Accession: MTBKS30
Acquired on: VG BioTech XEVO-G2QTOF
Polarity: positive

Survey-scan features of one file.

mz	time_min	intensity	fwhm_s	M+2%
141.091	4.35	5.3e2	3	-
233.153	4.35	5.2e2	1	-
455.267	4.35	5.1e2	3	-
441.295	4.36	1.2e3	2	-
590.279	4.36	6.8e2	1	-
170.090	4.36	6.0e2	2	-
377.323	4.36	5.4e2	2	-
283.171	4.36	4.9e2	2	-
592.297	4.36	8.7e2	4	-
677.395	4.36	6.5e2	1	-
459.299	4.36	1.2e3	2	-
151.075	4.36	6.5e2	3	-
451.246	4.36	6.1e2	3	-
423.292	4.36	5.3e2	1	-
201.163	4.36	6.4e2	4	-
608.293	4.37	8.5e2	1	-
603.357	4.37	5.5e2	1	-
158.965	4.37	5.4e2	1	-
487.272	4.37	1.2e3	1	-
330.133	4.37	8.7e2	3	-
564.197	4.37	5.7e2	3	-
191.142	4.37	1.1e3	1	-
133.101	4.37	9.2e2	1	-
567.228	4.37	1.2e3	3	-
195.065	4.37	6.6e2	3	-
441.284	4.37	5.3e2	1	-
526.208	4.38	1.2e3	0	-
459.293	4.38	9.3e2	1	-
549.211	4.38	6.0e2	2	-
544.214	4.38	5.8e2	1	-
487.268	4.38	1.2e3	2	-
191.143	4.38	1.1e3	1	-
287.055	4.38	1.0e3	3	-
593.203	4.38	6.6e2	1	-
345.134	4.38	1.3e3	2	-
133.102	4.38	5.8e2	3	-
213.076	4.39	9.1e2	2	-
608.289	4.39	1.2e3	3	-
627.304	4.39	1.7e3	2	-
219.175	4.39	9.3e2	6	-
502.171	4.39	9.4e2	4	-
487.275	4.39	8.6e2	2	-
628.306	4.40	5.3e2	3	-
473.283	4.42	4.9e2	1	-
604.263	4.42	5.1e2	0	-
111.020	4.42	7.0e2	4	-
314.143	4.42	6.2e2	1	-
314.137	4.43	6.2e2	1	-
606.263	4.43	6.2e2	1	-
455.265	4.43	4.8e2	1	-
253.176	4.44	5.1e2	1	-
441.297	4.44	6.4e2	1	-
604.269	4.44	5.4e2	1	-
253.181	4.44	5.3e2	3	-
177.052	4.44	4.8e2	1	-
209.153	4.45	1.2e3	2	-
441.301	4.45	4.9e2	1	-
604.254	4.45	9.9e2	3	-
350.146	4.45	9.4e2	3	-
607.277	4.46	8.4e2	3	-
307.141	4.46	6.2e2	2	-
158.002	4.46	6.1e2	4	-
177.054	4.46	6.5e2	4	-
609.290	4.46	5.0e2	1	-
441.295	4.47	5.1e2	1	-
621.353	4.47	6.8e2	2	-
622.261	4.47	4.9e2	1	-
604.269	4.47	5.9e2	1	-
459.297	4.47	1.6e3	3	-
593.298	4.47	1.5e3	4	-
624.298	4.47	5.8e2	1	-
659.309	4.48	5.0e2	2	-
201.164	4.48	8.8e2	8	-
606.277	4.48	1.7e3	2	-
175.148	4.48	8.2e2	3	-
609.293	4.48	5.0e2	2	-
624.286	4.49	1.3e3	3	-
711.272	4.49	1.1e3	2	-
549.212	4.49	5.2e2	3	-
191.143	4.49	7.4e2	4	-
381.139	4.49	6.8e2	2	-
590.287	4.50	5.8e2	1	-
625.282	4.50	5.6e2	2	-
583.219	4.50	9.5e2	2	-
191.146	4.50	6.9e2	1	-
594.295	4.51	6.4e2	2	-
610.306	4.51	1.1e3	2	13
373.223	4.52	5.7e2	2	-
563.196	4.53	1.3e3	2	-
469.259	4.53	5.4e2	2	-
193.162	4.53	6.3e2	2	-
169.088	4.53	6.3e2	1	-
609.293	4.54	6.8e2	1	-
591.284	4.54	6.5e2	3	-
569.244	4.54	5.6e2	0	-
193.159	4.54	8.5e2	3	-
201.161	4.54	6.0e2	1	-
211.170	4.54	1.3e3	3	-
610.307	4.54	8.0e2	1	-
610.298	4.54	7.9e2	3	-
203.178	4.54	5.7e2	2	-
469.249	4.54	5.7e2	1	-
810.331	4.54	5.5e2	1	-
739.351	4.54	7.0e2	1	-
111.019	4.54	6.1e2	2	-
608.289	4.55	1.7e3	6	-
551.234	4.55	9.8e2	1	-
739.361	4.55	5.7e2	2	-
1352.539	4.55	5.1e2	1	-
738.348	4.55	6.9e2	2	-
1014.146	4.55	5.7e2	1	-
165.127	4.55	5.3e2	2	-
810.346	4.56	7.8e2	1	-
592.208	4.56	7.2e2	3	-
1352.511	4.56	6.3e2	2	-
567.235	4.56	5.3e2	1	-
203.179	4.56	6.2e2	1	-
576.292	4.57	1.5e3	1	-
627.288	4.57	1.1e3	1	-
810.353	4.57	8.5e2	2	-
594.303	4.57	5.5e2	1	-
425.306	4.57	1.7e3	1	-
624.784	4.57	7.0e2	1	-
584.221	4.57	5.2e2	1	-
438.192	4.58	1.7e3	2	-
201.162	4.58	7.5e2	3	-
285.629	4.58	5.1e2	1	-
623.383	4.58	8.1e2	1	-
461.324	4.58	7.6e2	3	-
594.293	4.58	4.9e2	1	-
444.318	4.58	7.8e2	3	-
407.293	4.59	1.5e3	2	-
426.310	4.59	7.1e2	2	-
219.174	4.59	6.1e2	7	-
167.069	4.59	9.7e2	2	-
201.164	4.59	8.2e2	4	-
550.209	4.59	5.0e2	2	-
467.235	4.59	5.3e2	3	-
627.292	4.59	9.3e2	1	-
167.070	4.59	8.1e2	1	-
753.322	4.59	6.5e2	2	-
623.374	4.60	5.8e2	2	-
584.217	4.60	5.1e2	1	-
1208.518	4.60	5.0e2	1	-
547.203	4.61	9.1e2	2	-
616.284	4.61	6.8e2	1	-
277.631	4.61	9.7e2	3	-
287.140	4.61	4.8e2	3	-
574.287	4.62	8.5e2	0	-
125.059	4.62	4.9e2	2	-
608.792	4.62	1.1e3	2	-
640.285	4.62	7.5e2	1	-
272.638	4.62	4.9e2	3	-
1215.572	4.62	8.5e2	1	35
572.274	4.62	1.5e3	1	-
573.271	4.62	9.3e2	1	-
278.132	4.62	5.1e2	1	-
283.164	4.62	5.1e2	0	-
404.189	4.63	1.6e3	3	-
286.637	4.63	1.5e3	2	-
158.002	4.63	6.6e2	1	-
640.275	4.63	8.2e2	2	-
425.311	4.64	8.2e2	1	-
611.306	4.64	7.4e2	1	-
567.222	4.64	6.2e2	1	-
425.297	4.64	7.6e2	1	-
810.348	4.64	6.3e2	3	-
573.263	4.64	7.0e2	1	-
567.229	4.65	1.4e3	1	-
594.318	4.65	9.3e2	2	-
347.057	4.65	5.3e2	1	-
408.300	4.65	5.3e2	2	-
576.298	4.65	1.4e3	2	-
947.491	4.65	7.8e2	1	-
786.433	4.65	6.6e2	2	-
595.314	4.65	5.3e2	2	-
407.294	4.66	1.3e3	2	-
83.085	4.66	7.5e2	3	-
625.294	4.66	6.6e2	1	-
577.291	4.66	4.9e2	1	-
785.424	4.66	1.4e3	2	-
397.131	4.66	7.3e2	1	-
286.633	4.66	5.8e2	1	-
594.307	4.66	1.6e3	2	-
947.483	4.66	9.3e2	3	-
347.054	4.66	7.0e2	1	-
593.295	4.66	1.3e3	2	-
567.218	4.66	1.2e3	1	-
177.054	4.66	5.9e2	6	-
209.152	4.66	5.3e2	1	-
610.297	4.66	1.4e3	1	-
605.371	4.66	7.6e2	2	-
425.304	4.67	1.6e3	2	12
594.296	4.67	9.1e2	3	-
209.155	4.67	7.2e2	1	-
175.148	4.67	6.3e2	4	-
567.227	4.67	1.7e3	4	-
311.237	4.67	1.1e3	3	-
422.203	4.67	5.4e2	1	-
455.278	4.67	5.1e2	3	-
329.247	4.67	1.3e3	3	-
547.305	4.67	5.2e2	1	-
565.213	4.67	5.0e2	1	-
572.277	4.67	1.2e3	1	-
325.112	4.67	6.8e2	2	-
441.298	4.67	1.0e3	1	-
459.301	4.67	5.8e2	3	-
347.059	4.67	5.1e2	1	-
235.169	4.68	7.1e2	3	-
605.368	4.68	6.5e2	2	-
576.307	4.68	5.2e2	2	-
624.286	4.68	6.7e2	3	-
158.960	4.68	9.2e2	4	-
785.437	4.68	8.6e2	2	-
423.287	4.68	7.6e2	3	-
209.151	4.68	6.4e2	2	-
219.175	4.68	5.6e2	2	-
624.278	4.71	4.8e2	2	-
533.223	4.71	1.2e3	3	-
365.141	4.71	7.9e2	3	-
435.254	4.71	5.1e2	2	-
552.249	4.71	5.1e2	2	-
327.231	4.71	7.6e2	3	-
502.171	4.71	5.8e2	3	-
739.347	4.71	5.4e2	2	-
441.300	4.71	1.3e3	3	-
719.321	4.71	7.4e2	2	-
609.295	4.71	7.2e2	1	-
342.152	4.71	6.5e2	1	-
143.070	4.71	4.9e2	4	-
407.258	4.71	1.2e3	2	-
453.270	4.71	4.8e2	1	-
755.321	4.72	7.7e2	1	-
221.190	4.72	5.7e2	3	-
469.256	4.72	6.1e2	2	-
201.165	4.72	6.1e2	1	-
534.221	4.72	5.1e2	1	-
203.180	4.72	5.0e2	3	-
755.332	4.73	9.1e2	2	-
407.251	4.73	5.8e2	1	-
381.135	4.73	6.0e2	1	-
350.149	4.73	5.8e2	1	-
147.117	4.73	6.7e2	3	-
552.230	4.73	5.7e2	1	-
209.152	4.73	1.4e3	1	-
201.163	4.73	8.0e2	4	-
165.127	4.73	7.4e2	2	-
439.274	4.73	5.5e2	1	-
487.270	4.73	4.9e2	2	-
567.235	4.74	9.2e2	1	-
502.258	4.74	7.4e2	1	-
607.363	4.74	5.3e2	1	-
469.255	4.74	5.6e2	2	-
123.116	4.74	5.2e2	3	-
495.164	4.74	7.9e2	2	-
135.081	4.75	8.0e2	1	-
440.204	4.75	7.1e2	1	-
592.292	4.75	5.0e2	1	-
209.154	4.75	1.4e3	3	-
517.321	4.75	7.3e2	1	-
640.274	4.75	4.9e2	1	-
425.302	4.75	9.2e2	1	-
421.188	4.75	1.1e3	2	-
455.265	4.75	1.2e3	2	-
723.362	4.75	1.1e3	2	-
194.118	4.76	1.3e3	2	-
784.405	4.76	7.4e2	1	-
453.256	4.76	5.2e2	1	-
133.101	4.76	1.2e3	3	-
329.248	4.76	1.2e3	4	-
502.255	4.76	6.4e2	1	-
785.385	4.76	5.4e2	1	-
705.348	4.76	5.2e2	2	-
502.267	4.76	9.8e2	1	-
724.366	4.76	5.8e2	2	-
203.176	4.76	5.0e2	1	-
251.177	4.76	4.9e2	1	-
607.366	4.76	1.2e3	2	-
592.300	4.76	9.9e2	1	-
489.278	4.76	4.8e2	1	-
445.316	4.76	4.9e2	3	-
765.371	4.77	1.4e3	2	21
989.492	4.77	1.1e3	2	-
971.488	4.77	6.3e2	1	-
499.309	4.77	5.2e2	2	-
170.091	4.77	6.2e2	2	-
608.279	4.77	1.5e3	1	-
205.071	4.77	1.4e3	3	-
1151.531	4.77	1.2e3	2	-
187.061	4.77	8.7e2	1	-
723.343	4.77	6.8e2	1	-
367.127	4.77	6.3e2	1	-
990.515	4.77	5.1e2	1	-
1151.550	4.77	1.7e3	2	-
241.202	4.77	7.2e2	2	-
551.233	4.77	5.5e2	2	-
784.400	4.78	1.2e3	1	-
127.038	4.78	9.2e2	4	-
151.075	4.78	8.9e2	3	-
177.055	4.78	8.4e2	4	-
569.242	4.78	1.6e3	4	-
443.315	4.78	1.0e3	2	-
1152.564	4.78	9.0e2	1	-
187.059	4.78	8.4e2	3	-
785.390	4.78	5.9e2	1	-
827.449	4.78	5.1e2	1	-
426.309	4.78	4.9e2	2	-
608.299	4.78	1.5e3	1	-
1332.497	4.78	5.2e2	1	-
592.293	4.78	1.3e3	1	-
187.096	4.78	8.8e2	3	-
459.318	4.78	7.6e2	1	-
570.241	4.78	6.2e2	1	-
765.361	4.78	6.1e2	1	-
435.250	4.78	5.9e2	1	-
1333.183	4.79	1.4e3	1	-
1333.850	4.79	1.2e3	2	-
311.237	4.79	1.2e3	3	-
1151.566	4.79	9.9e2	2	-
1333.540	4.79	8.8e2	1	-
1000.638	4.79	8.5e2	3	-
487.270	4.79	8.2e2	4	-
723.376	4.79	7.2e2	1	-
443.322	4.79	7.1e2	2	-
999.906	4.79	6.5e2	1	-
367.124	4.79	1.1e3	1	-
590.274	4.79	9.8e2	1	-
425.305	4.79	1.4e3	1	-
187.062	4.79	5.5e2	1	-
459.311	4.79	1.5e3	2	14
1332.849	4.79	1.4e3	3	-
395.324	4.79	1.1e3	1	-
1333.513	4.79	1.5e3	3	-
459.304	4.79	1.4e3	2	15
575.399	4.79	7.7e2	1	-
1225.603	4.79	6.4e2	1	-
472.278	4.79	5.7e2	2	-
989.512	4.79	5.0e2	3	-
379.331	4.79	1.5e3	1	-
590.278	4.79	1.0e3	1	-
1000.140	4.80	1.1e3	3	-
489.282	4.80	1.0e3	2	-
999.888	4.80	8.5e2	3	-
123.116	4.80	7.7e2	3	-
457.298	4.80	7.1e2	1	-
1333.178	4.80	1.6e3	1	-
255.211	4.80	1.5e3	3	-
253.194	4.80	6.6e2	4	-
413.340	4.80	9.8e2	2	-
158.959	4.80	5.1e2	1	-
999.642	4.80	5.7e2	1	-
435.248	4.80	4.9e2	1	-
557.383	4.81	1.2e3	2	-
575.390	4.81	9.8e2	1	-
1332.513	4.81	7.6e2	3	-
295.238	4.81	5.3e2	1	-
379.335	4.81	1.7e3	3	-
313.252	4.81	1.7e3	3	-
440.200	4.81	7.4e2	1	-
405.276	4.81	8.7e2	1	-
256.214	4.81	4.9e2	2	-
611.307	4.81	7.3e2	3	-
170.089	4.81	6.5e2	4	-
590.267	4.81	6.1e2	1	-
377.320	4.81	1.3e3	3	-
397.346	4.81	8.4e2	2	-
539.371	4.81	6.9e2	2	-
1334.171	4.81	6.0e2	2	-
806.320	4.81	5.3e2	2	-
783.395	4.81	5.2e2	1	-
570.252	4.82	8.8e2	3	-
1000.134	4.82	8.2e2	1	-
271.204	4.82	7.2e2	3	-
380.338	4.82	5.5e2	3	-
721.346	4.82	5.4e2	1	-
325.114	4.82	6.1e2	3	-
311.240	4.82	4.8e2	1	-
423.289	4.82	1.3e3	4	-
1333.195	4.82	1.1e3	2	-
569.237	4.82	7.8e2	1	-
281.152	4.82	7.3e2	3	-
122.027	4.82	1.2e3	3	-
805.320	4.82	9.4e2	2	-
610.318	4.82	8.0e2	1	-
627.287	4.82	5.9e2	3	-
317.172	4.82	5.8e2	1	-
588.263	4.83	1.7e3	3	-
574.287	4.83	6.1e2	1	-
203.180	4.83	6.1e2	4	-
125.095	4.83	7.9e2	3	-
123.080	4.83	6.7e2	4	-
459.306	4.83	1.0e3	2	-
467.232	4.83	5.1e2	2	-
300.171	4.83	6.9e2	1	-
300.166	4.84	7.4e2	3	-
549.216	4.84	6.0e2	3	-
281.157	4.84	7.4e2	1	-
449.230	4.84	5.4e2	1	-
158.003	4.84	5.2e2	2	-
423.292	4.84	1.3e3	1	-
